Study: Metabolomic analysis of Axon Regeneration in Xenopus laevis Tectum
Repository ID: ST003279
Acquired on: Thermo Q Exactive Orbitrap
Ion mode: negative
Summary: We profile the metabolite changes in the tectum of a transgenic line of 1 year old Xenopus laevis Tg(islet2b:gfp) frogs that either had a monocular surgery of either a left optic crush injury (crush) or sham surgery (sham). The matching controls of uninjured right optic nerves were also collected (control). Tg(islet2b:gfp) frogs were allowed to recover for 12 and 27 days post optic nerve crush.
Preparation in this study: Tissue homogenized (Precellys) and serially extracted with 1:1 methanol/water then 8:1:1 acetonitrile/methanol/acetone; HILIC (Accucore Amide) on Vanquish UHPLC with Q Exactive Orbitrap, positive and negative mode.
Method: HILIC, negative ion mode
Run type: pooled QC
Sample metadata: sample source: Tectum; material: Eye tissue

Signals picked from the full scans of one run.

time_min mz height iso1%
12.94 119.0339 1.5e4 -
12.94 223.8493 1.5e4 -
12.94 209.8335 1.3e4 -
12.94 158.8459 1.3e4 -
12.94 437.6878 1.2e4 -
12.94 248.9606 1.2e4 -
12.94 129.9748 9.7e3 -
12.94 148.0065 8.9e3 -
12.94 200.1189 7.9e3 -
12.94 135.9701 7.8e3 -
12.94 253.8270 6.7e3 -
12.94 469.7129 6.2e3 -
12.94 445.6758 6.2e3 -
12.94 166.8325 6.1e3 -
12.94 174.9555 6.0e3 -
12.94 228.9940 5.9e3 -
12.94 256.8221 5.8e3 -
12.94 258.8193 5.6e3 -
12.94 467.7160 5.5e3 -
12.94 104.9527 5.4e3 -
12.94 173.0844 5.4e3 -
12.94 169.8733 5.0e3 -
12.94 194.9882 4.8e3 -
12.94 166.8343 4.6e3 -
12.94 179.8414 4.5e3 -
12.94 113.9879 4.5e3 -
12.94 316.9482 4.5e3 -
12.94 118.9297 4.2e3 -
12.94 261.8135 4.2e3 -
12.94 189.9311 4.2e3 -
12.94 330.9640 4.1e3 -
12.94 471.7100 4.0e3 -
12.94 411.6534 3.9e3 -
12.94 179.9022 3.7e3 -
12.94 108.9008 3.3e3 -
12.94 121.9430 3.2e3 -
12.94 150.8858 3.2e3 -
12.94 166.8359 3.2e3 -
12.94 298.0967 2.9e3 -
12.94 170.8701 2.9e3 -
12.94 203.9468 2.9e3 -
12.94 182.9881 2.8e3 -
12.94 238.9317 2.8e3 -
12.94 150.9408 2.8e3 -
12.94 169.9281 2.7e3 -
12.94 172.0835 2.5e3 -
12.94 199.7996 2.3e3 -
12.94 232.1091 2.3e3 -
12.94 265.8513 2.3e3 -
12.94 465.7192 2.2e3 -
12.94 211.8306 2.1e3 -
12.94 135.0749 2.1e3 -
12.94 186.8637 2.0e3 -
12.94 190.9280 2.0e3 -
12.94 180.8991 2.0e3 -
12.94 416.6089 2.0e3 -
12.94 281.8639 2.0e3 -
12.94 126.9349 1.9e3 -
12.94 270.0655 1.9e3 -
12.94 183.8891 1.9e3 -
12.94 120.9268 1.9e3 -
12.94 225.8464 1.8e3 -
12.94 194.1030 1.8e3 -
12.94 165.8357 1.8e3 -
12.94 167.8360 1.8e3 -
12.94 163.8462 1.8e3 -
12.94 418.6058 1.8e3 -
12.94 224.0773 1.7e3 -
12.94 284.0811 1.7e3 -
12.94 246.1249 1.7e3 -
12.94 447.6729 1.7e3 -
12.94 282.0674 1.6e3 -
12.94 166.9237 1.6e3 -
12.94 115.0026 1.6e3 -
12.94 206.9442 1.5e3 -
12.94 157.8622 1.5e3 -
12.94 90.9930 1.4e3 -
12.94 184.8859 1.4e3 -
12.94 188.8607 1.3e3 -
12.94 114.0163 1.3e3 -
12.94 181.8993 1.3e3 -
12.94 242.9436 1.3e3 -
12.94 126.9040 1.2e3 -
12.94 267.8482 1.2e3 -
12.94 172.9936 1.2e3 -
12.94 142.9743 1.2e3 -
12.94 199.7986 1.2e3 -
12.94 192.9284 1.2e3 -
12.94 260.1407 1.1e3 -
12.94 342.6807 1.1e3 -
12.94 202.9870 1.1e3 -
12.94 239.7604 1.0e3 -
12.94 182.8995 9.8e2 -
12.94 121.0284 8.9e2 -
12.94 335.7969 8.7e2 -
12.94 117.0183 8.6e2 -
12.94 210.9623 8.6e2 -
12.94 87.7226 7.3e2 -
12.94 90.9958 5.9e2 -
12.98 87.7275 7.4e2 -
